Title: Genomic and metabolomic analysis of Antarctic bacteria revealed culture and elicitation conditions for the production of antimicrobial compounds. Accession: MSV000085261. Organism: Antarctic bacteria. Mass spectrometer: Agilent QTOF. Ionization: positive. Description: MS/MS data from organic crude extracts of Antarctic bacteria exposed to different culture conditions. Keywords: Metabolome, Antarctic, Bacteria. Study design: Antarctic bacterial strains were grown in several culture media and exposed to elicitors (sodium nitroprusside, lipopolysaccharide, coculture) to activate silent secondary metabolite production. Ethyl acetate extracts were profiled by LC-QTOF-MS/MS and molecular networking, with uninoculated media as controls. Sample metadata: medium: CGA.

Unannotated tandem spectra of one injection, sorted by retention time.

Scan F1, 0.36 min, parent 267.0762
m/z          INTENSITY
57.032       1000
82.979       379
77.037       350
89.035       262
68.966       198
81.043       172
120.038      146
162.065      120
53.044       76

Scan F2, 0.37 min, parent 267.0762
m/z          INTENSITY
60.040       1000
69.033       851
102.949      740
66.999       632
124.021      610
68.966       555
56.963       486
70.062       423
66.987       414
72.936       382
91.052       359
69.047       329
85.073       284
65.039       268
77.035       214
102.976      36

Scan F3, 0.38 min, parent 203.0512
m/z          INTENSITY
56.963       1000
51.020       512
60.985       447
77.036       267
86.959       254
63.021       237
116.058      194
56.933       120
65.966       75

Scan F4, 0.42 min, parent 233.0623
m/z          INTENSITY
58.065       1000
72.936       627
65.036       625
60.986       433
88.990       329
51.943       167
214.927      104

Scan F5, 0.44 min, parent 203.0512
m/z          INTENSITY
72.934       1000
55.934       702
53.937       147
56.942       121
54.948       107
56.965       82
52.017       81
79.979       76
129.895      64
113.902      46
61.028       44
71.926       20
51.945       13

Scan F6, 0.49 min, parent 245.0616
m/z          INTENSITY
72.936       1000
92.046       201
93.937       163
70.957       140
103.051      118
117.052      117
66.984       80
65.036       78
97.074       70
54.988       55
232.930      50
68.046       48
81.020       46
88.949       42
115.056      41
52.020       41
69.010       40
56.939       37
56.052       35
98.932       29

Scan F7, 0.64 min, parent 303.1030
m/z          INTENSITY
187.016      1000
127.859      769
159.049      651
80.940       646
130.062      624
65.034       507
141.053      462
129.062      438
144.084      400
58.064       393
70.959       389
115.051      380
127.913      349
116.046      304
78.040       303
86.997       276
118.061      274
118.956      244
133.039      237
134.044      189
90.036       165
128.046      156
92.056       108
157.088      81

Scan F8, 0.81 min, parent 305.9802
m/z          INTENSITY
55.934       1000
56.941       753
70.956       479
94.956       428
180.955      389
96.972       312
72.935       226
156.065      174
69.033       174
118.063      163
167.940      148
124.966      136
106.959      115
103.052      110
93.072       107
76.030       99
152.070      98
194.866      98
90.033       92
80.940       85
67.054       78
133.050      77
160.038      70
100.935      67
96.938       62
71.015       62
81.957       61
104.049      56
56.961       49
60.985       47
142.974      47
143.067      47
63.021       47
53.025       46
110.946      43
128.043      42

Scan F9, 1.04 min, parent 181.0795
m/z          INTENSITY
77.030       1000
51.018       787
52.024       459
75.015       351
89.027       292
63.016       215
50.010       190
74.008       172
126.031      156
65.030       134
62.008       125
53.030       117
78.033       102
90.033       86
76.020       80
152.028      72
153.037      71
88.019       69
87.002       68
103.043      53
127.036      52
64.012       39
103.029      38
125.022      37
107.893      35
64.024       34
154.050      30
101.007      29
151.027      29
108.051      25
91.043       25
100.005      22
114.029      22
100.022      20

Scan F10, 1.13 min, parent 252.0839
m/z          INTENSITY
65.031       1000
67.010       856
53.033       661
77.030       643
68.040       373
51.017       289
78.023       247
52.012       235
119.056      212
104.036      199
55.011       191
80.039       174
91.039       166
108.029      150
56.933       145
90.893       139
93.045       136
67.045       131
89.027       131
89.011       129
57.051       129
142.990      127
82.999       125
92.039       123
193.054      119
84.033       115
78.039       107
94.018       106
117.042      71
90.023       70
68.008       67
129.044      66
115.042      50
54.025       46
66.033       45
53.936       45

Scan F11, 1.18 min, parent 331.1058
m/z          INTENSITY
271.052      1000
242.053      930
243.063      302
270.042      229
216.052      227
214.036      194
272.053      192
241.048      166
217.062      151
167.042      151
115.038      149
244.065      115
77.028       107
65.030       96
189.044      90
154.045      84
266.043      83
202.033      77
140.028      76
215.045      71
72.927       70
55.925       64
190.037      61
141.034      59
144.065      58
189.063      58
66.033       52
240.033      51
269.029      48
146.038      48
90.021       45
95.006       45
133.954      44
143.036      44
103.038      43
155.050      42

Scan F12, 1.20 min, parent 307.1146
m/z          INTENSITY
77.028       1000
190.043      662
65.032       613
218.049      493
83.077       400
111.880      378
155.042      335
150.073      319
72.928       314
147.078      272
93.048       228
78.955       224
79.046       214
227.032      213
91.023       208
119.046      197
83.920       177
120.074      143
53.029       120
153.018      64
117.051      55
115.039      31

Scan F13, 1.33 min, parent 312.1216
m/z          INTENSITY
91.044       1000
77.029       959
128.035      420
103.042      396
65.030       360
130.048      263
79.044       224
216.055      219
204.056      211
217.062      173
51.016       163
178.053      163
230.067      158
105.057      156
116.039      140
203.049      135
215.048      129
152.040      127
220.083      123
189.051      114
165.054      113
146.038      106
115.040      91
218.070      89
127.040      88
145.029      86
190.046      84
205.066      83
206.070      80
117.054      77
172.024      75
101.025      75
89.030       73
90.033       70
224.038      68
143.055      66

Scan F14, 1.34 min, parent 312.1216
m/z          INTENSITY
77.029       1000
91.044       465
217.059      236
105.058      229
51.016       199
116.039      171
79.043       152
204.057      148
178.060      135
78.035       135
216.057      134
119.030      132
177.044      110
103.043      110
189.045      102
101.027      101
118.053      101
202.046      96
230.073      90
140.029      85
65.029       84
203.049      81
180.057      80
104.047      78
188.044      77
128.036      75
218.070      71
190.044      66
220.044      64
215.052      64
191.048      60
267.051      58
222.070      57
90.034       55
67.007       54
205.059      48

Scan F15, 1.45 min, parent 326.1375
m/z          INTENSITY
91.044       1000
77.030       677
65.030       254
218.066      232
89.027       228
103.043      218
230.070      216
79.045       210
128.037      179
217.065      160
204.060      137
78.035       132
117.055      129
105.058      124
116.039      122
228.052      115
130.047      114
115.043      107
118.054      95
216.056      89
119.071      89
178.057      86
191.056      78
206.078      75
203.061      73
51.020       70
190.045      68
129.041      68
231.078      66
148.027      64
90.035       63
222.090      62
140.034      62
147.022      61
202.051      56
190.024      54

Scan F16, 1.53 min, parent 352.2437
m/z          INTENSITY
91.044       1000
59.043       571
105.056      548
104.049      483
152.049      471
131.059      394
116.036      365
101.025      300
169.055      289
156.076      283
337.138      261
232.047      259
65.032       224
207.096      218
266.053      200
128.045      192
92.996       149
308.095      139
247.105      116
158.082      99
205.055      88
260.063      87
207.051      52
93.060       38

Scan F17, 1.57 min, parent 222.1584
m/z          INTENSITY
55.047       1000
77.030       665
53.031       580
80.042       240
154.047      212
95.062       209
126.030      190
55.929       174
68.041       165
51.020       156
67.034       154
81.047       153
65.030       101
78.044       66
152.045      34

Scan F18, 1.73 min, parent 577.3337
m/z          INTENSITY
70.062       1000
577.332      635
315.206      631
123.046      630
144.080      498
392.165      442
119.047      338
529.146      338
143.070      335
105.071      304
201.076      301
312.192      289
294.038      219
413.120      181
503.278      174
249.167      166
121.062      165
145.094      134
158.055      105
70.083       52

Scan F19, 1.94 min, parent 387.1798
m/z          INTENSITY
105.059      1000
77.030       489
79.045       427
103.042      223
91.045       124
106.061      87
78.035       61
69.026       49
93.057       43
85.019       32
80.048       30
60.043       18
206.049      14
105.096      13
51.017       13
65.032       11

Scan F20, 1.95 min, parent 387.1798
m/z          INTENSITY
105.058      1000
77.030       681
79.045       616
103.042      389
91.044       115
78.033       108
106.061      83
65.032       60
93.059       53
80.047       42
92.046       29
51.018       24
53.032       22
57.028       21
374.112      20
85.019       19
330.250      13
94.063       12

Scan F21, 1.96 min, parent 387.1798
m/z          INTENSITY
105.058      1000
79.046       535
77.030       533
103.043      258
106.060      106
91.043       82
93.060       35
119.036      25
104.045      24
289.209      21
65.034       19
78.031       18
80.046       17
51.017       12
81.046       11
121.049      11

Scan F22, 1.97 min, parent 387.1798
m/z          INTENSITY
105.058      1000
77.030       499
79.045       463
103.041      178
91.043       137
106.060      98
80.048       67
169.076      32
65.030       27
93.056       26
57.062       23
104.042      22
69.025       20
53.034       16
78.038       16
128.044      15
119.034      12
51.017       12

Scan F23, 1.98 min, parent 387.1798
m/z          INTENSITY
105.089      1000
77.053       434
79.069       323
103.073      251
106.093      47
80.074       44
91.071       44
104.080      44
78.057       32
65.053       29
121.086      23
180.125      16
95.106       14
105.028      13
382.286      12
85.083       12

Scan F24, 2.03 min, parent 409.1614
m/z          INTENSITY
67.065       1000
368.170      384
233.117      375
58.072       312
159.092      253
167.085      243
200.098      164
119.075      164
65.050       134
91.071       117
98.971       116
266.139      19

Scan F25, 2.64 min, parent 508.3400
m/z          INTENSITY
72.072       1000
58.058       548
69.061       117
55.047       89
83.076       56
73.075       33
57.063       30
81.057       29
70.056       27
56.040       21
87.089       21
97.088       20
57.028       19
57.050       18
67.049       15
68.049       14
86.084       13
74.082       13
71.074       12
306.987      11
90.079       11

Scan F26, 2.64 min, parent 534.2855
m/z          INTENSITY
105.058      1000
55.048       186
86.086       154
91.045       144
69.026       124
77.031       122
93.061       117
106.060      109
79.046       72
119.035      72
121.050      61
61.022       55
83.037       51
84.041       43
60.072       42
124.986      42
57.027       40
99.032       40
104.097      39
417.020      34
98.975       32
97.999       31
67.046       28
85.018       26
92.046       25
184.050      24
248.954      22
200.052      20
288.301      18
80.050       18
103.040      18
81.024       18
479.079      17
86.023       16
336.734      15
131.066      14

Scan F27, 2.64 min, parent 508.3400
m/z          INTENSITY
72.072       1000
58.058       489
55.047       197
70.058       53
57.064       39
69.065       38
59.063       36
73.074       34
57.027       33
97.088       29
82.064       22
71.075       18
81.061       17
504.499      15
107.069      15
112.066      15
95.077       14
303.032      13
73.053       13
90.081       12
83.076       11
67.048       11
105.057      11
194.085      11

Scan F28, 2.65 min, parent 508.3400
m/z          INTENSITY
72.072       1000
58.058       314
55.046       158
73.076       84
69.060       73
67.046       49
70.056       47
57.062       46
57.026       42
59.060       36
57.051       30
56.042       24
90.081       20
56.049       20
71.076       19
97.089       15
233.139      14
71.059       12
77.030       11
351.147      10

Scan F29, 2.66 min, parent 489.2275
m/z          INTENSITY
105.070      1000
79.053       121
91.053       107
106.072      107
77.037       94
72.079       58
103.053      47
119.047      44
93.069       40
80.060       28
81.032       23
58.062       19
55.057       14
143.070      14
180.086      13
130.068      12
57.057       12
104.054      12
271.141      11
85.026       10

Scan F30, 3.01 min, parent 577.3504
m/z          INTENSITY
57.069       1000
105.076      254
102.089      242
97.062       237
95.080       228
181.086      224
70.062       212
418.202      211
125.017      185
251.046      183
55.052       175
246.028      152
198.217      140
93.068       136
85.025       123
247.165      111
153.062      104
110.090      92
270.271      82
106.073      67
335.231      67
310.313      53
66.880       28
139.080      17

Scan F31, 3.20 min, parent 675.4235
m/z          INTENSITY
105.067      1000
121.061      442
55.051       181
220.134      178
95.050       161
122.069      135
675.427      120
119.082      102
249.101      88
